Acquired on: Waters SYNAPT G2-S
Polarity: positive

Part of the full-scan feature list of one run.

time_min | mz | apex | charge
12.68 | 400.388 | 3.6e2 | -
12.68 | 628.804 | 2.8e2 | -
12.68 | 885.734 | 2.5e2 | -
12.69 | 815.591 | 5.0e2 | -
12.69 | 350.261 | 4.6e2 | -
12.69 | 627.480 | 4.4e2 | -
12.69 | 615.517 | 4.0e2 | -
12.69 | 810.553 | 3.7e2 | -
12.69 | 635.303 | 2.9e2 | -
12.69 | 399.316 | 2.6e2 | -
12.69 | 627.898 | 2.1e2 | -
12.71 | 628.595 | 5.4e2 | -
12.71 | 875.523 | 4.3e2 | 1
12.71 | 494.405 | 3.7e2 | -
12.71 | 227.133 | 3.3e2 | -
12.71 | 479.285 | 2.4e2 | -
12.73 | 399.337 | 4.2e2 | -
12.73 | 611.363 | 3.2e2 | -
12.73 | 567.343 | 2.2e2 | -
12.74 | 628.684 | 4.4e2 | -
12.74 | 502.389 | 3.5e2 | -
12.74 | 663.463 | 3.0e2 | -
12.74 | 592.514 | 2.7e2 | -
12.74 | 370.364 | 2.7e2 | -
12.74 | 284.273 | 2.3e2 | -
12.76 | 900.692 | 3.6e2 | -
12.76 | 926.703 | 3.4e2 | -
12.76 | 853.585 | 3.3e2 | -
12.76 | 827.580 | 3.3e2 | -
12.76 | 628.497 | 3.2e2 | -
12.76 | 666.572 | 2.1e2 | -
12.77 | 625.529 | 4.1e2 | -
12.77 | 861.563 | 3.4e2 | -
12.77 | 392.353 | 4.9e2 | -
12.77 | 858.536 | 4.2e2 | -
12.77 | 598.501 | 3.9e2 | -
12.77 | 629.601 | 3.2e2 | -
12.77 | 524.379 | 3.2e2 | -
12.77 | 630.630 | 3.2e2 | -
12.77 | 483.378 | 3.1e2 | -
12.77 | 947.653 | 3.1e2 | -
12.77 | 766.541 | 3.1e2 | -
12.77 | 628.933 | 2.8e2 | -
12.77 | 953.763 | 2.5e2 | -
12.77 | 925.724 | 2.4e2 | -
12.77 | 870.575 | 5.6e2 | -
12.77 | 932.544 | 5.6e2 | -
12.77 | 933.651 | 5.2e2 | -
12.77 | 523.314 | 3.9e2 | -
12.77 | 649.529 | 3.7e2 | -
12.77 | 628.854 | 3.7e2 | 2
12.77 | 950.820 | 3.4e2 | -
12.77 | 589.528 | 3.2e2 | -
12.77 | 425.384 | 2.9e2 | -
12.77 | 936.592 | 2.8e2 | -
12.77 | 263.244 | 2.5e2 | -
12.78 | 602.600 | 5.6e2 | -
12.78 | 928.727 | 5.6e2 | -
12.78 | 850.578 | 5.4e2 | -
12.78 | 399.258 | 5.4e2 | -
12.78 | 794.701 | 4.2e2 | -
12.78 | 614.506 | 3.4e2 | -
12.78 | 267.274 | 3.2e2 | -
12.78 | 655.584 | 2.7e2 | -
12.78 | 934.567 | 2.2e2 | -
12.78 | 347.322 | 3.9e2 | -
12.78 | 851.565 | 3.8e2 | -
12.78 | 443.348 | 3.5e2 | -
12.78 | 658.491 | 3.5e2 | -
12.78 | 628.386 | 2.9e2 | -
12.78 | 617.294 | 2.7e2 | -
12.79 | 625.378 | 4.8e2 | -
12.79 | 628.865 | 4.7e2 | -
12.79 | 886.554 | 4.6e2 | -
12.79 | 1034.397 | 4.4e2 | 1
12.79 | 812.632 | 3.9e2 | -
12.79 | 265.259 | 3.6e2 | -
12.79 | 740.652 | 3.5e2 | -
12.79 | 628.407 | 3.3e2 | -
12.79 | 852.526 | 2.9e2 | -
12.79 | 616.551 | 2.9e2 | -
12.79 | 933.576 | 2.8e2 | -
12.79 | 133.089 | 2.7e2 | -
12.79 | 139.127 | 2.7e2 | -
12.79 | 497.397 | 2.5e2 | -
12.79 | 584.341 | 4.7e2 | -
12.79 | 740.545 | 4.7e2 | -
12.79 | 407.347 | 4.4e2 | -
12.79 | 927.749 | 4.0e2 | -
12.79 | 629.520 | 4.0e2 | -
12.79 | 947.639 | 4.0e2 | -
12.79 | 625.537 | 4.0e2 | -
12.79 | 429.327 | 3.6e2 | -
12.79 | 906.789 | 3.6e2 | -
12.79 | 739.643 | 3.1e2 | -
12.79 | 345.283 | 3.1e2 | -
12.79 | 363.318 | 2.3e2 | -
12.80 | 637.388 | 5.1e2 | -
12.80 | 465.369 | 4.8e2 | -
12.80 | 854.599 | 3.6e2 | -
